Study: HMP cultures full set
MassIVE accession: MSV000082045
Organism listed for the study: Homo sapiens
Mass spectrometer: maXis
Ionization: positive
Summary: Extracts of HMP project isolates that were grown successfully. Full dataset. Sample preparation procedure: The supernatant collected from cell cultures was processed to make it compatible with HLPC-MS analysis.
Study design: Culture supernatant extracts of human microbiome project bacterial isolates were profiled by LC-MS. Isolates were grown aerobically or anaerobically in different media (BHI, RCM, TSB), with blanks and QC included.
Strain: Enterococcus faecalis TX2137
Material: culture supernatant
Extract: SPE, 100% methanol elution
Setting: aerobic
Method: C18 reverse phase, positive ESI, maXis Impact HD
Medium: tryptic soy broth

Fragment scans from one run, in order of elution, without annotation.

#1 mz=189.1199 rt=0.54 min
Big peaks [30-100%]: 86.088, 132.095, 143.112 | Mid-size peaks [10-30%]: 189.120 | Small peaks [0-10%]: 88.031, 110.065, 133.098, 141.059, 144.116, 145.064, 171.109

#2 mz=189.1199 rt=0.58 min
Big peaks [30-100%]: 86.089, 132.097, 143.112 | Mid-size peaks [10-30%]: 133.101, 189.121 | Small peaks [0-10%]: 75.046, 87.088, 94.053, 143.070, 144.124, 171.112

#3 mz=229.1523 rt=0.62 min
Big peaks [30-100%]: 86.088, 229.151 | Small peaks [0-10%]: 85.913, 86.943, 102.051, 103.047, 105.066, 107.945, 118.082, 139.081, 165.129, 181.091, 183.149, 185.163, 210.095, 213.151

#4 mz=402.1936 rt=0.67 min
Big peaks [30-100%]: 84.073, 130.043, 148.056, 235.089 | Mid-size peaks [10-30%]: 84.036, 86.089, 102.046, 129.095, 185.087, 217.076, 245.073, 258.143, 314.131, 327.165, 332.143, 373.166, 384.678, 393.192 | Small peaks [0-10%]: 139.082, 140.069, 149.063, 153.100, 199.064, 210.054, 223.108, 230.153, 240.130, 241.132, 247.118, 280.131, 305.682, 326.138, 375.669, 384.173, 385.201, 394.699

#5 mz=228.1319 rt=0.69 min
Big peaks [30-100%]: 141.097, 211.105 | Mid-size peaks [10-30%]: 85.032, 86.088, 113.101, 116.065, 169.092, 212.108 | Small peaks [0-10%]: 96.072, 113.024, 124.069, 141.075, 181.092, 228.134

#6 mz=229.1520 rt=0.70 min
Big peaks [30-100%]: 211.105, 229.152 | Mid-size peaks [10-30%]: 86.088, 116.064, 141.096 | Small peaks [0-10%]: 85.032, 96.075, 113.026, 113.100, 142.097, 169.092, 183.147, 212.106

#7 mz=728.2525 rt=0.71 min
Big peaks [30-100%]: 130.042, 147.071, 331.161, 655.720, 679.260, 679.770, 728.253 | Mid-size peaks [10-30%]: 129.093, 152.044, 171.108, 180.967, 182.049, 201.116, 216.130, 227.059, 244.129, 281.227, 282.058, 313.154, 320.135, 385.207, 408.176, 421.091, 501.152, 511.174, 534.747, 557.258, 561.212, 606.214, 607.742, 620.305, 630.267, 648.210, 670.740, 680.773, 726.388

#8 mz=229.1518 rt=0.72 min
Big peaks [30-100%]: 229.151 | Mid-size peaks [10-30%]: 86.088, 116.063, 211.104 | Small peaks [0-10%]: 84.036, 85.033, 87.092, 102.049, 113.031, 113.100, 114.105, 117.069, 132.095, 141.097, 142.104, 155.105, 169.092, 183.146, 184.144, 212.107, 227.170

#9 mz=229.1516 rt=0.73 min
Big peaks [30-100%]: 229.151 | Mid-size peaks [10-30%]: 86.088, 116.063, 211.106 | Small peaks [0-10%]: 87.094, 97.020, 97.062, 102.042, 102.103, 108.952, 113.100, 114.084, 116.036, 117.063, 120.063, 123.076, 125.068, 129.098, 129.945, 130.058, 132.096, 141.098, 142.100, 145.920, 156.073, 163.932, 164.091, 166.071, 169.095, 182.091, 182.112, 183.145, 188.070, 188.909, 204.957, 212.103

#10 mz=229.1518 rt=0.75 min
Big peaks [30-100%]: 86.087, 116.064, 229.152 | Mid-size peaks [10-30%]: 211.100 | Small peaks [0-10%]: 85.031, 103.048, 113.100, 117.067, 121.060, 130.056, 136.946, 141.098, 146.952, 147.111, 153.949, 159.963, 160.001, 163.946, 168.981, 170.098, 181.095, 181.128, 182.993, 186.068, 204.958, 212.130, 213.157, 215.126

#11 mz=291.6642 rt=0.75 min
Big peaks [30-100%]: 84.035, 129.096, 215.134, 240.130, 260.150 | Mid-size peaks [10-30%]: 84.074, 101.065, 102.049, 118.079, 120.076, 129.062, 136.076, 180.076, 191.114, 202.101, 283.154 | Small peaks [0-10%]: 83.040, 118.058, 130.099, 135.054, 136.997, 139.124, 169.129, 170.134, 219.108, 228.146, 233.119, 239.141, 241.131, 243.153, 247.102, 249.097, 250.132, 272.100, 280.099, 284.073

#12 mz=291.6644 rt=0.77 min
Big peaks [30-100%]: 84.035, 84.072, 120.075, 129.097, 215.136, 240.127, 260.146 | Mid-size peaks [10-30%]: 118.081, 119.083, 129.067, 130.060, 191.116, 223.100, 225.121, 254.149, 283.151 | Small peaks [0-10%]: 86.088, 101.065, 101.095, 120.034, 130.093, 132.046, 135.059, 153.050, 167.084, 169.128, 170.127, 185.091, 205.096, 219.113, 226.145, 227.178, 240.100, 241.094, 247.104, 284.054

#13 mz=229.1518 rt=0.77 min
Big peaks [30-100%]: 86.088, 116.063, 229.152 | Mid-size peaks [10-30%]: 117.071, 211.104 | Small peaks [0-10%]: 112.064, 113.101, 118.076, 118.931, 123.068, 128.941, 132.093, 140.063, 144.915, 145.925, 159.035, 172.087, 177.002, 180.073, 181.094, 185.164, 195.133, 201.926, 212.110, 213.159, 223.081, 224.174

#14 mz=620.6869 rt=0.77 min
Big peaks [30-100%]: 130.043, 147.071, 201.120, 262.101 | Mid-size peaks [10-30%]: 84.037, 86.088, 102.048, 153.063, 181.055, 185.054, 202.123, 228.098, 229.113, 245.073, 256.096, 484.200, 498.664, 499.172, 505.197, 562.689 | Small peaks [0-10%]: 88.028, 98.016, 101.064, 156.097, 244.093, 280.096, 337.156, 341.150, 426.162, 439.178, 453.138, 507.185, 522.702, 554.203, 558.017, 571.695

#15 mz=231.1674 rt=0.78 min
Big peaks [30-100%]: 86.087, 231.166 | Mid-size peaks [10-30%]: 87.092, 116.063, 118.079, 132.097 | Small peaks [0-10%]: 88.030, 112.093, 120.058, 125.064, 126.053, 130.119, 133.099, 143.063, 147.107, 160.860, 182.033, 185.158, 186.086, 196.053, 200.056, 202.098, 210.953, 213.082, 229.136

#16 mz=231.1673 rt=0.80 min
Big peaks [30-100%]: 86.088, 231.167 | Mid-size peaks [10-30%]: 185.162 | Small peaks [0-10%]: 87.091, 117.066, 132.097

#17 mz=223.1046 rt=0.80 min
Big peaks [30-100%]: 120.073, 166.082, 177.099 | Small peaks [0-10%]: 85.020, 86.089, 88.030, 98.998, 100.067, 103.047, 105.034, 108.951, 115.078, 121.076, 132.037, 142.108, 144.068, 156.071, 167.089, 178.099, 185.157, 205.096, 213.131, 213.157, 214.091, 214.127, 218.139, 223.107

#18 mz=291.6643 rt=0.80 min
Big peaks [30-100%]: 129.096, 157.078, 215.138 | Mid-size peaks [10-30%]: 83.059, 84.034, 84.069, 86.044, 113.066, 118.082, 120.075, 129.061, 132.095, 139.047, 139.084, 147.040, 152.063, 159.075, 164.119, 171.983, 173.980, 177.098, 187.108, 187.139, 189.082, 191.139, 194.082, 201.096, 215.108, 223.125, 231.185, 235.100, 241.097, 253.164, 256.939, 268.093, 270.189

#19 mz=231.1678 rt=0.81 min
Big peaks [30-100%]: 86.088 | Mid-size peaks [10-30%]: 213.082, 231.170 | Small peaks [0-10%]: 87.091, 101.059, 118.073, 133.051, 139.091, 147.103, 184.114, 185.153, 186.161, 191.097, 212.115, 213.110

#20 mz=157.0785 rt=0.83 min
Big peaks [30-100%]: 157.079 | Mid-size peaks [10-30%]: 132.074 | Small peaks [0-10%]: 84.989, 86.087, 91.050, 112.106, 116.969, 117.052, 118.057, 130.057, 140.046, 142.059, 144.062

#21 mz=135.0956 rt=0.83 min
Big peaks [30-100%]: 89.052 | Mid-size peaks [10-30%]: 117.084, 135.096 | Small peaks [0-10%]: 88.013, 107.063, 118.933, 119.005

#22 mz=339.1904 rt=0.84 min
Big peaks [30-100%]: 188.067, 205.094 | Mid-size peaks [10-30%]: 118.058, 146.055 | Small peaks [0-10%]: 117.052, 130.059, 132.074, 142.060, 143.067, 144.075, 147.057, 159.087, 170.056, 189.070, 206.096

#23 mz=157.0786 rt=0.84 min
Big peaks [30-100%]: 157.079 | Mid-size peaks [10-30%]: 130.061, 132.075, 142.060 | Small peaks [0-10%]: 86.089, 104.048, 106.989, 115.045, 117.049, 118.836, 119.066, 128.943, 143.067, 146.941, 153.953

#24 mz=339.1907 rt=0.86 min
Big peaks [30-100%]: 146.054, 188.067, 205.093 | Mid-size peaks [10-30%]: 118.058, 189.069 | Small peaks [0-10%]: 117.052, 132.074, 142.057, 143.068, 144.076, 147.056, 159.087, 170.054, 206.096

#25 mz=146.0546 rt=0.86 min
Big peaks [30-100%]: 118.058, 146.055 | Mid-size peaks [10-30%]: 117.052 | Small peaks [0-10%]: 91.045, 119.064

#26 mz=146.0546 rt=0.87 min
Big peaks [30-100%]: 118.058, 146.056 | Small peaks [0-10%]: 91.046, 109.056, 117.052, 119.061, 120.009, 144.070

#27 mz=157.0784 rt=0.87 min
Big peaks [30-100%]: 157.079 | Mid-size peaks [10-30%]: 130.057, 132.075 | Small peaks [0-10%]: 86.089, 98.055, 106.985, 115.048, 117.049, 117.947, 124.998, 128.949, 142.060, 143.071, 150.993

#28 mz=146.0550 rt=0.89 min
Big peaks [30-100%]: 118.059, 146.055 | Mid-size peaks [10-30%]: 91.045 | Small peaks [0-10%]: 84.071, 86.948, 100.068, 105.045, 117.052, 119.063, 133.081, 135.033, 144.079

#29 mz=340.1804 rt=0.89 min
Big peaks [30-100%]: 110.064, 146.056, 188.067, 205.094, 244.126 | Mid-size peaks [10-30%]: 86.086, 143.069, 147.071, 155.089, 189.072, 206.094, 227.099, 249.100, 266.124, 299.170, 323.146 | Small peaks [0-10%]: 84.035, 115.046, 115.081, 118.058, 130.045, 132.075, 138.065, 144.076, 159.087, 168.078, 170.053, 176.080, 186.088, 226.118, 245.140, 254.151, 260.114, 267.127, 288.108, 305.135

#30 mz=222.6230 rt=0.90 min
Big peaks [30-100%]: 84.034, 115.081, 130.044, 173.126 | Mid-size peaks [10-30%]: 131.049, 159.966, 174.120, 184.090 | Small peaks [0-10%]: 83.894, 84.066, 84.945, 85.035, 86.089, 88.066, 103.049, 112.107, 116.066, 116.081, 126.067, 126.087, 136.083, 141.960, 177.102, 182.980, 183.139, 194.130, 198.951, 201.118, 203.126, 213.150

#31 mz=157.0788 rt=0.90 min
Big peaks [30-100%]: 157.078 | Small peaks [0-10%]: 106.982, 115.019, 117.927, 124.995, 130.056, 132.077, 132.968, 139.994, 142.060

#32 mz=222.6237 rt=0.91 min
Big peaks [30-100%]: 84.036, 130.044, 173.124 | Mid-size peaks [10-30%]: 86.088, 115.080 | Small peaks [0-10%]: 87.046, 101.059, 102.045, 105.057, 107.063, 112.105, 120.082, 131.048, 134.062, 141.042, 141.090, 147.069, 151.092, 166.112, 172.098, 173.065, 173.151, 174.128, 175.125, 175.984, 177.096, 182.996, 183.146, 186.172, 191.116, 201.118, 203.994, 209.133, 210.099, 214.111, 216.965

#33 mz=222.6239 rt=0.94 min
Big peaks [30-100%]: 84.037, 130.044, 201.119 | Mid-size peaks [10-30%]: 86.089, 102.048, 105.063, 112.946, 120.077, 125.011, 129.094, 136.087, 173.117, 178.116, 202.126 | Small peaks [0-10%]: 87.087, 98.050, 110.068, 113.956, 115.079, 116.064, 126.043, 127.063, 131.045, 141.957, 148.972, 174.129, 186.160, 199.105, 220.144

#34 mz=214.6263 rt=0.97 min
Big peaks [30-100%]: 84.036, 102.047, 130.044 | Mid-size peaks [10-30%]: 86.088, 101.064, 115.078, 131.042, 157.126, 185.130, 187.117 | Small peaks [0-10%]: 84.949, 85.037, 86.867, 98.052, 104.045, 123.077, 126.048, 148.108, 151.076, 157.106, 158.154, 167.066, 168.073, 168.099, 169.095, 181.081, 183.109, 186.161, 198.118, 199.102, 204.033

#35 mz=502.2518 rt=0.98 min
Big peaks [30-100%]: 187.104 | Mid-size peaks [10-30%]: 86.089, 87.047, 217.078, 243.109, 244.128, 286.171, 287.134, 288.145, 502.254 | Small peaks [0-10%]: 98.052, 105.053, 118.083, 130.045, 133.075, 169.056, 173.052, 183.149, 184.068, 190.090, 192.082, 209.057, 215.114, 237.025, 255.106, 261.147, 298.138, 299.144, 316.158, 331.117, 341.054, 355.124, 369.206, 374.146, 485.212, 489.569

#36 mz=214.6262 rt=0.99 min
Big peaks [30-100%]: 84.036, 86.089, 130.043, 157.130 | Mid-size peaks [10-30%]: 110.066, 115.081, 131.052, 149.102, 185.126, 201.015 | Small peaks [0-10%]: 85.018, 85.038, 103.050, 105.066, 108.082, 134.069, 147.087, 158.136, 164.015, 168.093, 169.114, 177.102, 178.980, 181.096, 186.144, 193.088, 195.115, 206.096, 213.104

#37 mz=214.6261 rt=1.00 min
Big peaks [30-100%]: 84.035, 86.089, 130.042, 185.123 | Mid-size peaks [10-30%]: 84.951, 86.061, 98.052, 115.078, 116.084, 127.082, 131.045, 148.078, 153.106, 157.128, 165.096, 167.064, 168.100, 172.076, 187.105, 201.923 | Small peaks [0-10%]: 102.042, 148.053, 170.991, 174.222, 177.100, 199.113, 209.152

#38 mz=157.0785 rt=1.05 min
Big peaks [30-100%]: 84.035, 157.079 | Mid-size peaks [10-30%]: 106.989, 141.095 | Small peaks [0-10%]: 86.087, 88.944, 114.086, 131.063, 133.969, 139.107, 142.085, 142.966

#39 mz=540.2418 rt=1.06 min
Big peaks [30-100%]: 199.176, 216.094, 329.181, 442.266, 540.249 | Mid-size peaks [10-30%]: 86.088, 170.040, 199.068, 215.134, 217.098, 227.063, 230.109, 244.095, 314.072, 330.178, 443.275 | Small peaks [0-10%]: 84.040, 119.075, 130.044, 132.070, 140.061, 141.061, 181.060, 200.071, 200.134, 212.099, 315.078, 316.184, 357.179, 394.175, 394.204, 424.254, 425.234, 427.151, 527.285, 528.225

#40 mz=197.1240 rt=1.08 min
Big peaks [30-100%]: 197.124 | Mid-size peaks [10-30%]: 98.050, 120.073 | Small peaks [0-10%]: 79.047, 91.047, 99.037, 100.067, 124.106, 129.094, 133.943, 134.091, 139.083, 143.110, 151.028, 153.062, 154.066, 166.088, 169.111, 169.130, 174.964, 178.121
